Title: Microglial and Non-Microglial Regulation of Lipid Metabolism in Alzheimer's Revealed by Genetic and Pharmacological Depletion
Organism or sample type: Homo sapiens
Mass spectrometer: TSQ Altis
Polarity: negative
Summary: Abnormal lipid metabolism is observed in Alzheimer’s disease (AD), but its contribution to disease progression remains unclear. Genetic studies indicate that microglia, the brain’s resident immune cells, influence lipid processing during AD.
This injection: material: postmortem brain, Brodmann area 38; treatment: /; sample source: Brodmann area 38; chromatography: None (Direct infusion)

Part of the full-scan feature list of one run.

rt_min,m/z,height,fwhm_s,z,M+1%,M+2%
0.43,716.6,1.4e5,42,-,-,-
0.43,786.6,1.4e5,22,-,-,-
0.43,731.9,8.3e4,9,-,-,-
0.43,992.6,7.4e4,9,-,-,-
0.43,807.4,7.4e4,5,-,-,-
0.43,865.6,7.3e4,28,-,-,-
0.43,635.5,7.1e4,11,-,-,-
0.43,949.5,6.3e4,25,1,81,-
0.43,843.1,6.3e4,8,-,-,-
0.43,861.3,5.9e4,14,-,-,-
0.43,912.3,5.8e4,15,-,-,-
0.43,957.5,5.5e4,6,1,95,-
0.43,895.6,5.3e4,22,-,-,-
0.43,623.2,5.2e4,7,-,-,-
0.43,621.1,5.2e4,8,-,-,-
0.43,624.2,5.1e4,12,-,-,-
0.44,782.0,8.0e4,8,-,-,-
0.44,674.8,7.9e4,10,-,-,-
0.44,698.4,7.9e4,12,-,-,-
0.44,812.3,6.9e4,5,-,-,-
0.44,955.3,6.3e4,8,-,-,-
0.44,646.1,6.3e4,12,-,-,-
0.44,991.3,5.9e4,15,-,-,-
0.44,908.8,5.5e4,4,-,-,-
0.44,871.3,5.2e4,7,-,-,-
0.44,827.4,4.5e4,7,-,-,-
0.45,784.4,1.0e5,10,-,-,-
0.45,700.2,1.0e5,8,-,-,-
0.45,708.7,9.4e4,17,-,-,-
0.45,711.3,9.3e4,30,-,-,-
0.45,753.1,8.5e4,10,-,-,-
0.45,609.0,6.3e4,6,-,-,-
0.45,669.2,5.8e4,21,-,-,-
0.45,994.5,5.8e4,6,-,-,-
0.45,651.0,5.1e4,16,-,-,-
0.45,954.0,4.9e4,30,-,-,-
0.45,959.4,4.3e4,8,-,-,-
0.47,838.8,1.5e5,7,-,-,-
0.47,693.5,1.2e5,36,-,-,-
0.47,685.5,9.1e4,26,-,-,-
